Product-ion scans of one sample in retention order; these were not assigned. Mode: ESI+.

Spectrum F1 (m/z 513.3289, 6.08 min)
strong (>30%): 416.2763 513.3292
medium (5-30%): 372.2883 417.2785
weak (<5%): 511.2573

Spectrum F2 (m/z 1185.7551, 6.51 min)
strong (>30%): 593.3825 594.3843 615.3633
medium (5-30%): 595.3892 616.3695 617.3728 1185.7556
weak (<5%): 319.2242

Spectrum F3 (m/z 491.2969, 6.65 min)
strong (>30%): 491.2981
medium (5-30%): 227.1235 257.1063 379.1696

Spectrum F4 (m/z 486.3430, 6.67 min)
strong (>30%): 271.1538 383.2780 486.3411
medium (5-30%): 121.0648 147.0839 165.0903 233.1908 272.1563 384.2786
weak (<5%): 119.0846 122.0675 133.0846 134.0899 159.1189 209.1179 277.2188 385.2836 386.2826

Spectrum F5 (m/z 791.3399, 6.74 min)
strong (>30%): 789.3411 791.3387
medium (5-30%): 234.1104 352.0506 354.0478 676.2571 677.2600 678.2575 679.2580
weak (<5%): 154.0817 347.1951 465.1333 467.1364 490.2548 579.2031 581.1998 582.2018 680.2532

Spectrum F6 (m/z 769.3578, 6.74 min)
strong (>30%): 212.1286 228.1590 767.3583 769.3550
medium (5-30%): 184.1336 194.1185 213.1315 229.1626 268.0530 284.0658 286.0607 297.2179 298.2202 304.0779 325.2113 326.2162 443.1519 560.2216

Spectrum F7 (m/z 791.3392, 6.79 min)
strong (>30%): 676.2535 678.2552 789.3400 791.3389
medium (5-30%): 234.1099 347.1947 354.0452 677.2598 679.2615
weak (<5%): 352.0553 491.2555 676.3679 678.3481 680.2617 691.2835

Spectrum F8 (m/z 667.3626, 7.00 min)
strong (>30%): 319.2232 667.3644
medium (5-30%): 181.0837 183.1140 320.2284 323.1212 371.1315 423.2784 583.3265 601.3500 602.3499 619.3614 620.3591
weak (<5%): 445.2798 621.3557 647.3857 664.4697

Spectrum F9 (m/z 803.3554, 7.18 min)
strong (>30%): 803.3552
medium (5-30%): 325.2129 366.0667 595.2188 690.2712 691.2744 692.2675 693.2750 705.2937 783.3779
weak (<5%): 194.1195 228.1635 234.1107 247.1443 347.1970 447.2510 784.3655 801.4576

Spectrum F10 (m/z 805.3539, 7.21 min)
strong (>30%): 690.2711 692.2685 803.3549 805.3548
medium (5-30%): 234.1094 593.2162 691.2751 693.2692
weak (<5%): 154.0820 347.1936 348.1948 366.0655 368.0621 488.2743 504.2648 694.2725 785.3802 803.4836

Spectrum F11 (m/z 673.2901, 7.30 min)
strong (>30%): 319.2249 671.2927 673.2903
medium (5-30%): 319.2712 320.2281 321.2299 445.2904 446.3040
weak (<5%): 211.1476

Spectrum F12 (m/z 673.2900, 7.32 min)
strong (>30%): 319.2242 671.2916 673.2898
medium (5-30%): 320.2262 445.2904 446.2928
weak (<5%): 321.2288

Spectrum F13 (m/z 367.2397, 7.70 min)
strong (>30%): 367.2385
medium (5-30%): 116.0521 172.1144

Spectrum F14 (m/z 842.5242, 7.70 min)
strong (>30%): 842.5259
medium (5-30%): 723.4713 780.5435
weak (<5%): 304.1890 628.4042 718.4006 719.3942 724.4566 781.5198 798.5022 824.5158 840.5184

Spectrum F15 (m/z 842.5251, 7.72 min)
strong (>30%): 842.5253
medium (5-30%): 723.4659
weak (<5%): 165.1402 166.1200 243.1762 285.1897 290.1741 448.2414 452.3219 718.4020 719.4015 724.4677 780.5215 798.4921 799.4924 821.5388 824.5042 825.5242

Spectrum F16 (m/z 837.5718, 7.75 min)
strong (>30%): 325.2120 339.2252 438.2923 452.3156 820.5433 821.5439
medium (5-30%): 194.1195 228.1576 242.1745 297.2154 311.2303 326.2222 448.2489 718.4014 723.4597 822.5471 824.5089 835.4731

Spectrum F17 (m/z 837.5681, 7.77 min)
strong (>30%): 297.2181 325.2086 438.2949 820.5378
medium (5-30%): 194.1184 212.1297 228.1585 242.1779 298.2200 311.2352 339.2286 448.2416 452.3150 723.4706 741.4813 780.5280 803.5432 821.5418

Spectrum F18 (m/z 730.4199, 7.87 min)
strong (>30%): 730.4247
medium (5-30%): 149.0585 374.3030 616.3979 726.4694

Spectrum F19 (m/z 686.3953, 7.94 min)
strong (>30%): 686.3931
medium (5-30%): 149.0580 374.3007 683.4377

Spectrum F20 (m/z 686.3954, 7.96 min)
strong (>30%): 686.3971
medium (5-30%): 149.0583 233.1939 234.2039 271.1503 682.4536

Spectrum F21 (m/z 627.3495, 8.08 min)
strong (>30%): 627.3497
medium (5-30%): 228.1466 260.2458 305.2471 327.2296 343.2221 345.2402 407.2177 475.3032 503.2460 538.2546 624.3915 625.2649
weak (<5%): 201.0504 259.2392 332.1905 494.2619 537.2445

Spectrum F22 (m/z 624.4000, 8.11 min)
strong (>30%): 622.3940
medium (5-30%): 131.0699 135.0790 175.0948 248.2102 285.1653 289.0992 318.2109 452.2117 475.3006 537.2456 538.2445 583.3638 621.3965 622.0292 624.4091
weak (<5%): 223.1365 503.2478

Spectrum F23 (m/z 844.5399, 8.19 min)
strong (>30%): 844.5405
medium (5-30%): 718.4023 725.4791 726.4866 782.5312 800.5144
weak (<5%): 155.0721 292.1880 448.2449 630.4052 719.3985 781.5216 783.5404 827.5280 842.5431

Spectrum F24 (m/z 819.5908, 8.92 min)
strong (>30%): 200.1642
medium (5-30%): 156.1345 201.1677 244.1928 277.2134 802.5695 803.5575 819.5927
weak (<5%): 233.1874

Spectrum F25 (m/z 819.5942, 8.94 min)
strong (>30%): 200.1652
medium (5-30%): 144.1036 156.1376 201.1667 233.1904 803.5721 819.6008
weak (<5%): 802.5636

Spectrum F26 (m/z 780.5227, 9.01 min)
strong (>30%): 780.5228
medium (5-30%): 200.1645 201.1683 759.5351 776.5695 777.5699
weak (<5%): 202.1714

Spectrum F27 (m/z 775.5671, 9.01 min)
strong (>30%): 200.1645
medium (5-30%): 156.1373 201.1678 233.1904 758.5418 759.5420 775.5660
weak (<5%): 244.1932 277.2154 760.5507

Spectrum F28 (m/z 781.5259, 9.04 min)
strong (>30%): 781.5251
medium (5-30%): 149.0576 200.1602 275.1656 777.5872

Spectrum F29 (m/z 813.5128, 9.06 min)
strong (>30%): 813.5148
medium (5-30%): 259.1704 260.1751 261.1742 809.5508 810.5834
weak (<5%): 299.1473

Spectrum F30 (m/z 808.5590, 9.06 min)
strong (>30%): 259.1711 808.5542
medium (5-30%): 203.1075 217.1604 260.1726 261.1714 301.2150 303.1995
weak (<5%): 806.5442

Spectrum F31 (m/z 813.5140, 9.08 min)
strong (>30%): 813.5129
medium (5-30%): 217.1660 259.1683 260.1712 315.1987 343.1711 809.5648 810.5630 811.5630
weak (<5%): 303.1954

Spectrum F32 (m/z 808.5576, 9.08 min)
strong (>30%): 259.1710 808.5576
medium (5-30%): 203.1059 217.1588 260.1717 261.1695 303.1960 683.3762 685.3873
weak (<5%): 161.0962

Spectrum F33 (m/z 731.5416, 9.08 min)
strong (>30%): 200.1647
medium (5-30%): 156.1380 201.1678 714.5127 715.5265 731.5390
weak (<5%): 144.1019 202.1741 233.1901 716.5150 728.4572 728.5168 729.5438

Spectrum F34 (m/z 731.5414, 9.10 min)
strong (>30%): 200.1650
medium (5-30%): 156.1393 201.1677 714.5145 715.5192 731.5434
weak (<5%): 144.1039 202.1718

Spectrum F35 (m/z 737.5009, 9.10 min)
strong (>30%): 737.5005
weak (<5%): 201.1682 219.0997

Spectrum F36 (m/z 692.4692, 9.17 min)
strong (>30%): 692.4682
medium (5-30%): 200.1649 201.1686
weak (<5%): 254.1051 672.4939

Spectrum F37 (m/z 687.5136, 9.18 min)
strong (>30%): 200.1638
medium (5-30%): 201.1662 357.2362 670.4861 671.4954 672.4936 687.5194
weak (<5%): 144.1005 156.1368 202.1777 233.1886

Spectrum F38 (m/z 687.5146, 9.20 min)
strong (>30%): 200.1647
medium (5-30%): 156.1385 201.1663 670.4870 671.4899 672.4899 687.5140
weak (<5%): 144.1016 233.1864 277.2130

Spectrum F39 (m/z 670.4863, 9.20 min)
strong (>30%): 200.1637
medium (5-30%): 144.1031 156.1404 201.1667 202.1725 670.4871

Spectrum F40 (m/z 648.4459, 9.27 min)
strong (>30%): 648.4458
medium (5-30%): 200.1662
weak (<5%): 201.1687 241.1364 299.1743 329.1783 414.2545 475.2939 628.4673

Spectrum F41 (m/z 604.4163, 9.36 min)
strong (>30%): 604.4184
medium (5-30%): 175.0948 532.3276
weak (<5%): 403.2621 492.2984

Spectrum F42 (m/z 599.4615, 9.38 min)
strong (>30%): 200.1654 582.4363
medium (5-30%): 156.1360 201.1656 583.4379
weak (<5%): 144.0997 200.2081 301.2181 584.4376

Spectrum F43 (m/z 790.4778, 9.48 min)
strong (>30%): 790.4719
medium (5-30%): 184.0747 233.1523 430.3649 786.5101 787.5433

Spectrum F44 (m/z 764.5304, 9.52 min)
strong (>30%): 233.1550 764.5319
medium (5-30%): 234.1548 277.1811
weak (<5%): 278.1838

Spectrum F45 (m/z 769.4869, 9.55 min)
strong (>30%): 769.4867
medium (5-30%): 233.1551 234.1575 277.1804 765.5292 766.5328
weak (<5%): 278.1800 767.5373

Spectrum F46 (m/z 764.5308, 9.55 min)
strong (>30%): 233.1540 764.5297
medium (5-30%): 234.1576 277.1800
weak (<5%): 235.1569 278.1823

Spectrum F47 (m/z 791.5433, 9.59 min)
strong (>30%): 216.1423
medium (5-30%): 217.1444 218.1356 789.4832 791.5424
weak (<5%): 160.0881 169.0828

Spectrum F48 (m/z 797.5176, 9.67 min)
strong (>30%): 797.5134
medium (5-30%): 163.1132 219.1760 220.1735 305.2123 793.5620 794.5789 795.5020
weak (<5%): 250.1588

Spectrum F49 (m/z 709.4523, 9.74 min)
strong (>30%): 493.3129 519.3325 520.3303 709.4497
medium (5-30%): 211.0985 216.1410 218.1421 494.3165 706.4528

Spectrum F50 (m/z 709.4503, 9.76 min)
strong (>30%): 493.3148 494.3129 519.3303 709.4503
medium (5-30%): 216.1434 217.1475 218.1467 409.3073 423.2450 520.3311 707.3608

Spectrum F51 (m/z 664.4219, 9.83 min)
strong (>30%): 449.2883 664.4216
medium (5-30%): 216.1395 217.1426 218.1357 450.2930 451.2967 475.3033 476.3109 662.4525

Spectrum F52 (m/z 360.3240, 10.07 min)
strong (>30%): 360.3226
weak (<5%): 358.2151

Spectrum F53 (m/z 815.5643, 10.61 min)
strong (>30%): 815.5649
medium (5-30%): 284.2179 324.2620
weak (<5%): 323.2556 811.6102 812.5371 812.6335 813.5383 813.6138

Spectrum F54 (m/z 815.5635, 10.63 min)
strong (>30%): 815.5626
medium (5-30%): 308.2677 323.2578 324.2599 811.6091 812.6188
weak (<5%): 119.0842 134.0101 136.1228 307.2598 325.2683 813.6245

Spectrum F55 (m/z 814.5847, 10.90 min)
strong (>30%): 173.1332 814.5837
medium (5-30%): 174.1366 185.1321 255.2120 256.2111 277.2140 323.2618 325.2771 327.2325 328.2382 679.4324 812.6131
weak (<5%): 254.0952

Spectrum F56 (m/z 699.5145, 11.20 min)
strong (>30%): 447.2712 699.5163
medium (5-30%): 226.9502 448.2753
weak (<5%): 449.2835

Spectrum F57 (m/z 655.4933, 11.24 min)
strong (>30%): 403.2479 655.4927
medium (5-30%): 107.9712 254.1024 291.1201 404.2479 405.2520

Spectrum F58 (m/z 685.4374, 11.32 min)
strong (>30%): 685.4364
weak (<5%): 619.4806

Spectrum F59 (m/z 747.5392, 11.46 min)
strong (>30%): 747.5379
medium (5-30%): 255.2326 256.2349 743.5975
weak (<5%): 744.5920

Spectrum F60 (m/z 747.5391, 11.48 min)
strong (>30%): 747.5394
medium (5-30%): 255.2317
weak (<5%): 256.2358 257.2388 743.5869 744.5797 745.5921

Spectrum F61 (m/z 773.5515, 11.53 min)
strong (>30%): 773.5496
medium (5-30%): 282.2460
weak (<5%): 281.2469 362.9284 769.5793

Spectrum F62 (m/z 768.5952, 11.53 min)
strong (>30%): 281.2475 768.5939
medium (5-30%): 178.9971 233.1903 277.2137 281.2904 282.2504

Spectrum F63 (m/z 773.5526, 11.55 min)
strong (>30%): 773.5518
medium (5-30%): 234.1873 281.2453 283.2528
weak (<5%): 282.2453 769.5969 771.5308

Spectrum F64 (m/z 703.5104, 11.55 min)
strong (>30%): 703.5105
medium (5-30%): 226.9516 700.5153

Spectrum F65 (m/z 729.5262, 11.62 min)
strong (>30%): 729.5281
medium (5-30%): 158.9632 685.4276 686.4475 727.5048
weak (<5%): 254.1008 687.4302 726.5142

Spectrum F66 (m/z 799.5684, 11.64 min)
strong (>30%): 799.5688
medium (5-30%): 226.9479 308.2668
weak (<5%): 307.2640 796.6121

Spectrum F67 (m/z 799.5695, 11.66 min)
strong (>30%): 799.5691
medium (5-30%): 269.2487 308.2632
weak (<5%): 227.1114

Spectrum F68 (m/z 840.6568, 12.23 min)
strong (>30%): 309.2792 840.6544
medium (5-30%): 121.0647 226.9484 233.1875 277.2138 278.2281 310.2805
weak (<5%): 133.1083 177.1096 336.3024

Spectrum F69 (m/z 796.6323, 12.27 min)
strong (>30%): 309.2810 796.6313
medium (5-30%): 121.0646 233.1923 277.2156 310.2845
weak (<5%): 135.0867 147.0819 191.1843 311.2868

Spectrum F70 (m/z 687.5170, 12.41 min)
strong (>30%): 687.5163
medium (5-30%): 124.0875 685.4368
weak (<5%): 226.9506

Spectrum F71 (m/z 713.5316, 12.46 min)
strong (>30%): 713.5311
medium (5-30%): 310.2779
weak (<5%): 309.2828 710.5688

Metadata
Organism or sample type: Cyanobacteria
Mass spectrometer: maXis
Project: Cyanobacteria Plate 32 33 34
Keywords: cyanobacterial extracts
